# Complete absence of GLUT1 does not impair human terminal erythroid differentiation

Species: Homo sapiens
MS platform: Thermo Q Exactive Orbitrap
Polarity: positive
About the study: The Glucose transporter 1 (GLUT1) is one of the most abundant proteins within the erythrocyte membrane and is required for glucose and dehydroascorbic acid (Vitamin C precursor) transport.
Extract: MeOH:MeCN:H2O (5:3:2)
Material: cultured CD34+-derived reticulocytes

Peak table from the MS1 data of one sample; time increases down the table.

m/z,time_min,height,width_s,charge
544.338,1.87,3.2e4,8,-
119.014,1.87,2.5e4,6,-
226.216,1.87,1.9e4,3,-
207.138,1.87,1.6e4,10,-
177.127,1.87,1.6e4,7,-
113.519,1.87,1.6e4,2,-
131.534,1.88,1.9e5,8,-
236.113,1.88,1.9e5,1,-
528.179,1.88,1.1e5,2,-
353.116,1.88,7.4e4,2,-
132.531,1.88,6.6e4,7,-
153.127,1.88,5.9e4,3,-
149.060,1.88,5.8e4,2,-
152.016,1.88,4.4e4,4,-
143.107,1.88,3.7e4,10,-
530.324,1.88,2.8e4,4,-
349.258,1.88,2.6e4,2,-
82.946,1.88,2.5e4,11,-
183.078,1.88,2.2e5,2,-
216.196,1.88,1.7e5,2,-
112.520,1.88,8.6e4,3,-
238.177,1.88,7.5e4,2,-
110.522,1.88,7.2e4,6,-
149.096,1.88,5.8e4,2,-
267.122,1.88,5.8e4,2,-
217.081,1.88,5.1e4,2,-
502.292,1.88,4.8e4,5,-
270.063,1.88,3.6e4,2,-
213.185,1.88,2.2e4,5,-
357.087,1.89,1.6e5,2,-
195.102,1.89,7.8e4,2,-
341.195,1.89,7.8e4,2,-
222.146,1.89,7.4e4,2,-
183.138,1.89,5.3e4,3,-
114.038,1.89,5.2e4,2,-
181.158,1.89,3.4e4,2,-
199.132,1.89,1.6e4,4,-
301.285,1.90,2.3e5,2,-
223.988,1.90,1.2e5,15,-
290.268,1.90,1.1e5,1,-
285.290,1.90,9.8e4,2,-
318.300,1.90,8.4e4,2,-
207.124,1.90,7.3e4,2,-
198.185,1.90,6.7e4,2,-
195.114,1.90,5.9e4,1,-
90.977,1.90,4.6e4,9,-
400.764,1.90,4.0e4,8,2
163.990,1.90,3.1e4,13,-
687.215,1.90,3.0e4,4,-
163.148,1.90,2.9e4,3,-
478.329,1.90,2.8e4,7,-
165.127,1.90,2.7e4,4,-
147.117,1.90,2.3e4,3,-
289.201,1.90,2.3e4,8,-
303.058,1.90,1.7e4,3,-
401.761,1.90,1.7e4,3,-
95.061,1.90,1.7e4,3,-
205.017,1.90,1.6e4,11,-
329.771,1.90,1.5e4,8,-
119.086,1.90,1.2e4,6,-
405.284,1.91,1.6e5,2,-
186.221,1.91,1.6e5,2,-
85.077,1.91,8.6e4,2,-
369.263,1.91,5.6e4,2,-
337.115,1.91,4.0e4,2,-
526.313,1.91,3.4e4,11,-
99.056,1.91,2.9e4,4,-
443.240,1.91,2.8e4,2,-
362.217,1.91,2.7e4,2,-
331.248,1.91,2.7e4,4,-
110.072,1.91,2.4e4,2,-
610.334,1.91,2.4e4,11,-
327.180,1.91,1.9e4,8,-
253.179,1.91,1.3e4,6,-
387.274,1.91,1.6e5,2,1
151.112,1.91,1.6e5,3,-
272.258,1.91,9.4e4,2,-
422.311,1.91,4.6e4,2,-
199.094,1.91,1.5e4,2,-
216.141,1.92,1.5e4,5,-
226.951,1.92,1.4e4,4,-
163.115,1.93,8.2e4,12,-
167.143,1.93,2.4e4,9,-
245.211,1.93,1.7e4,3,-
165.091,1.93,1.3e4,4,-
228.232,1.93,8.0e4,2,-
227.200,1.93,6.0e4,3,-
280.263,1.93,5.8e4,2,-
271.274,1.93,5.6e4,3,-
102.037,1.93,4.1e4,10,-
375.155,1.93,2.6e4,2,-
357.301,1.93,2.0e4,10,-
267.194,1.93,1.6e4,3,-
237.112,1.93,1.3e4,2,-
236.162,1.94,2.2e5,2,-
244.263,1.94,1.2e5,3,-
197.153,1.94,1.1e5,2,-
298.274,1.94,1.1e5,2,-
365.277,1.94,1.1e5,2,-
240.232,1.94,9.9e4,2,-
179.143,1.94,8.5e4,2,-
258.206,1.94,5.9e4,2,-
187.130,1.94,5.4e4,8,-
161.132,1.94,5.2e4,2,-
624.350,1.94,3.8e4,13,-
215.164,1.94,3.4e4,2,-
136.076,1.94,2.2e4,4,-
398.340,1.94,2.1e4,9,-
93.070,1.94,2.0e4,3,-
237.147,1.94,1.4e4,7,-
307.211,1.94,1.2e4,3,-
352.224,1.95,2.1e5,2,-
259.169,1.95,1.3e5,2,-
255.112,1.95,7.7e4,2,-
191.104,1.95,6.8e4,2,-
395.242,1.95,5.2e4,2,-
133.101,1.95,5.2e4,2,-
339.179,1.95,4.6e4,2,-
329.270,1.95,3.8e4,9,-
330.227,1.95,3.3e4,9,-
286.274,1.95,3.2e4,2,-
344.288,1.95,3.0e4,10,-
344.206,1.95,2.8e4,2,-
140.089,1.95,2.2e4,8,-
141.127,1.95,2.0e4,6,-
583.323,1.95,1.9e4,6,-
399.763,1.95,1.9e4,9,-
309.168,1.95,1.8e4,3,-
311.221,1.95,1.6e4,10,-
349.162,1.95,1.5e4,2,-
357.049,1.95,1.4e4,2,-
697.524,1.95,1.3e4,6,-
309.206,1.95,1.3e4,3,-
180.102,1.95,9.1e3,3,-
510.355,1.96,1.9e5,4,1
254.248,1.96,1.0e5,2,-
277.216,1.96,4.7e4,2,-
144.138,1.96,3.6e4,3,-
345.144,1.96,3.2e4,3,-
532.337,1.96,2.6e4,6,-
225.185,1.96,1.9e4,8,-
121.966,1.96,1.1e4,3,-
717.553,1.96,1.1e4,4,-
299.110,1.96,8.5e4,1,-
195.138,1.96,4.4e4,16,-
346.310,1.96,1.8e4,2,-
269.174,1.96,1.1e4,4,-
253.263,1.97,2.4e5,2,-
427.266,1.97,2.2e5,2,1
270.315,1.97,1.6e5,2,-
281.051,1.97,1.2e5,2,-
405.284,1.97,1.2e5,2,-
313.321,1.97,1.0e5,2,-
322.077,1.97,8.4e4,2,-
299.061,1.97,7.9e4,2,-
387.273,1.97,7.3e4,2,-
429.248,1.97,6.5e4,2,-
342.277,1.97,5.2e4,8,2
219.101,1.97,3.4e4,2,-
181.158,1.97,2.3e4,2,-
356.293,1.97,2.1e4,8,-
367.336,1.97,1.7e4,7,-
316.320,1.98,1.8e5,2,1
374.326,1.98,1.1e5,2,-
267.279,1.98,1.0e5,2,-
836.599,1.98,9.1e4,10,1
122.071,1.98,5.7e4,2,-
354.318,1.98,4.6e4,15,1
240.268,1.98,4.4e4,2,-
103.076,1.98,2.4e4,2,-
341.250,1.98,2.2e4,18,-
340.357,1.98,1.4e4,2,-
91.055,1.99,1.4e5,2,-
272.258,1.99,1.0e5,2,-
179.093,1.99,7.9e4,4,-
284.294,1.99,7.5e4,2,-
269.128,1.99,6.5e4,2,-
91.054,1.99,5.0e4,1,-
233.114,1.99,4.9e4,2,-
212.237,1.99,4.8e4,2,-
163.075,1.99,2.9e4,2,-
100.040,1.99,2.5e4,3,-
126.103,1.99,2.3e4,2,-
110.072,1.99,2.3e4,2,-
155.143,1.99,2.2e4,9,-
269.211,1.99,1.7e4,4,-
935.642,1.99,1.6e4,6,-
352.290,1.99,1.6e4,9,-
138.066,1.99,1.5e4,3,-
166.097,1.99,1.1e4,3,-
69.071,1.99,1.8e5,2,-
398.326,1.99,1.2e5,2,-
373.273,1.99,7.8e4,2,-
80.050,1.99,6.5e4,2,-
789.618,1.99,4.0e4,15,-
82.066,1.99,3.9e4,2,-
818.591,1.99,3.8e4,15,1
262.252,1.99,3.6e4,3,-
268.263,1.99,3.1e4,4,-
254.211,1.99,2.8e4,2,-
261.110,1.99,2.7e4,2,-
95.061,1.99,2.6e4,3,-
68.050,1.99,2.5e4,3,-
72.045,1.99,2.0e4,9,-
342.373,1.99,1.5e4,4,-
673.527,1.99,1.4e4,5,-
800.580,1.99,1.4e4,11,-
175.148,2.00,2.1e5,2,-
282.279,2.00,2.0e5,3,1
343.787,2.00,1.4e5,11,-
675.542,2.00,1.1e5,11,1
191.128,2.00,1.0e5,2,-
366.263,2.00,7.9e4,2,-
273.253,2.00,7.1e4,2,-
194.081,2.00,6.7e4,2,-
614.180,2.00,5.8e4,3,1
448.341,2.00,5.6e4,2,-
266.151,2.00,5.3e4,2,-
400.222,2.00,5.2e4,3,-
73.029,2.00,4.8e4,2,-
684.163,2.00,4.0e4,3,1
151.148,2.00,2.9e4,5,-
669.179,2.00,2.8e4,4,-
724.523,2.00,2.0e4,11,-
766.571,2.00,1.9e4,12,-
773.621,2.00,1.9e4,8,-
297.169,2.00,1.8e4,3,-
97.102,2.00,1.5e4,3,-
327.336,2.01,1.7e5,2,1
813.682,2.01,1.6e5,11,1
386.326,2.01,1.0e5,2,-
729.589,2.01,9.9e4,10,1
272.294,2.01,6.8e4,2,-
678.469,2.01,6.6e4,4,1
594.412,2.01,4.4e4,4,1
717.588,2.01,2.9e4,9,-
397.323,2.01,2.7e4,6,-
934.638,2.01,2.5e4,9,-
388.342,2.01,2.2e4,3,-
139.075,2.01,1.9e4,3,-
360.229,2.01,1.7e4,2,-
264.090,2.01,2.3e5,2,-
734.568,2.01,1.7e5,11,1
225.043,2.01,1.6e5,2,-
355.302,2.01,1.5e5,2,-
811.603,2.01,1.5e5,17,-
263.056,2.01,1.4e5,2,-
255.159,2.01,1.2e5,2,-
731.605,2.01,1.0e5,12,1
115.112,2.01,1.0e5,2,-
811.666,2.01,9.4e4,11,1
270.279,2.01,8.2e4,2,-
746.604,2.01,8.2e4,11,1
125.000,2.01,7.6e4,12,-
706.537,2.01,5.7e4,9,1
249.058,2.01,5.4e4,1,-
787.665,2.01,5.2e4,11,1
366.240,2.01,4.8e4,2,-
785.646,2.01,4.1e4,11,1
802.595,2.01,3.6e4,15,1
792.587,2.01,3.5e4,12,-
757.620,2.01,3.5e4,8,-
175.112,2.01,3.3e4,2,-
751.544,2.01,3.0e4,15,-
374.362,2.01,2.7e4,2,-
137.060,2.01,2.2e4,2,-
772.582,2.01,2.2e4,11,-
636.423,2.01,2.0e4,2,-
702.212,2.01,2.0e4,4,-
809.646,2.01,1.8e4,11,-
747.570,2.01,1.4e4,8,-
177.091,2.01,1.4e4,2,-
783.635,2.01,1.2e4,4,-
346.331,2.02,1.8e5,2,-
286.310,2.02,1.7e5,4,-
279.093,2.02,1.5e5,2,-
109.065,2.02,1.3e5,2,-
328.211,2.02,7.2e4,2,-
733.556,2.02,5.6e4,13,-
177.164,2.02,4.1e4,2,-
253.179,2.02,3.1e4,1,-
221.117,2.02,2.6e4,2,-
195.101,2.02,2.3e4,2,-
337.162,2.02,2.1e4,2,-
781.591,2.02,1.7e4,55,-
715.537,2.02,1.5e4,3,-
700.451,2.02,1.4e4,4,-
774.632,2.02,1.3e4,10,-
313.237,2.03,2.1e5,2,-
161.096,2.03,2.0e5,2,-
262.143,2.03,1.8e5,2,-
203.106,2.03,1.1e5,2,-
450.357,2.03,8.0e4,2,-
151.112,2.03,7.1e4,2,-
339.154,2.03,6.7e4,2,-
412.341,2.03,5.0e4,2,-
720.550,2.03,1.3e4,8,-
107.049,2.03,1.1e5,2,-
442.315,2.03,8.4e4,2,-
435.213,2.03,6.4e4,2,-
395.242,2.03,5.5e4,2,-
192.138,2.03,3.4e4,2,-
219.174,2.03,2.6e4,2,-
328.320,2.03,2.3e4,2,-
719.540,2.03,1.4e4,15,-
259.169,2.04,1.5e5,3,1
314.341,2.04,7.4e4,2,-
476.373,2.04,4.2e4,1,-
181.122,2.04,3.3e4,2,-
423.234,2.04,3.0e4,2,-
309.169,2.04,2.4e4,2,-
312.325,2.04,2.4e4,2,-
265.179,2.04,2.3e4,3,-
417.224,2.04,2.2e4,2,-
255.231,2.04,1.8e4,6,-
608.428,2.04,1.3e4,8,-
247.130,2.05,7.1e4,2,-
255.122,2.05,6.8e4,1,-
356.242,2.05,6.6e4,2,-
546.352,2.05,5.6e4,4,1
327.007,2.05,5.4e4,1,-
329.004,2.05,5.2e4,2,-
209.117,2.05,4.2e4,1,-
242.211,2.05,4.1e4,2,-
796.582,2.05,3.5e4,41,1
482.359,2.05,3.5e4,4,-
772.618,2.05,3.3e4,12,-
150.037,2.05,2.6e4,1,-
770.564,2.05,2.6e4,21,1
746.567,2.05,2.4e4,12,-
730.536,2.05,1.7e4,10,-
744.588,2.05,1.7e4,10,-
268.299,2.05,1.7e4,3,-
728.557,2.05,1.5e4,21,-
322.258,2.05,1.4e4,15,-
166.063,2.05,1.3e4,6,-
738.504,2.05,1.2e4,8,-
283.190,2.05,1.1e4,3,-
820.620,2.05,1.1e4,5,-
198.185,2.05,2.3e5,2,1
732.552,2.05,1.3e5,12,-
794.603,2.05,1.3e5,15,1
768.587,2.05,7.3e4,13,-
293.174,2.05,6.6e4,3,-
750.542,2.05,6.0e4,18,-
778.573,2.05,5.4e4,70,1
299.182,2.05,5.3e4,5,-
393.308,2.05,4.9e4,1,-
237.112,2.05,4.9e4,2,-
269.128,2.05,4.8e4,3,-
372.347,2.05,4.4e4,1,-
812.607,2.05,4.1e4,14,-
478.320,2.05,3.6e4,2,-
780.587,2.05,3.6e4,19,-
268.263,2.05,3.5e4,2,-
287.313,2.05,3.2e4,3,-
480.212,2.05,3.1e4,2,-
714.505,2.05,2.1e4,10,-
837.680,2.05,1.7e4,7,-
700.526,2.05,1.6e4,23,-
294.227,2.05,1.1e4,3,-
414.357,2.06,1.5e5,2,1
510.391,2.06,5.9e4,6,1
774.565,2.06,4.4e4,20,-
452.372,2.06,4.2e4,2,-
376.259,2.06,4.2e4,1,-
772.547,2.06,2.8e4,7,1
381.329,2.06,2.6e4,15,-
793.591,2.06,2.2e4,10,-
267.195,2.06,1.3e4,6,-
578.271,2.06,1.3e4,5,-
770.599,2.06,1.1e4,5,-
392.287,2.06,8.6e3,5,-
151.112,2.07,7.1e4,2,-
413.072,2.07,7.1e4,2,-
416.373,2.07,6.2e4,2,-
373.080,2.07,4.6e4,2,-
415.211,2.07,4.0e4,1,-
436.148,2.07,2.9e4,2,-
742.571,2.07,8.8e3,3,-
327.336,2.08,9.9e4,2,1
295.190,2.08,8.2e4,2,-
342.336,2.08,8.2e4,2,1
271.187,2.08,3.7e4,2,-
409.349,2.08,3.6e4,2,-
297.242,2.08,2.6e4,22,-
227.200,2.08,1.4e4,2,-
440.409,2.08,8.9e4,2,-
298.310,2.08,7.5e4,4,1
172.169,2.08,4.9e4,2,-
305.232,2.08,1.1e4,11,-
309.326,2.09,1.2e5,3,1
251.164,2.09,5.5e4,2,-
368.352,2.09,4.7e4,2,1
775.569,2.09,2.4e4,18,-
373.294,2.09,2.3e4,2,-
201.185,2.09,1.8e4,2,-
442.388,2.09,1.4e4,2,-
165.164,2.09,8.6e3,2,-
179.106,2.10,2.0e5,2,-
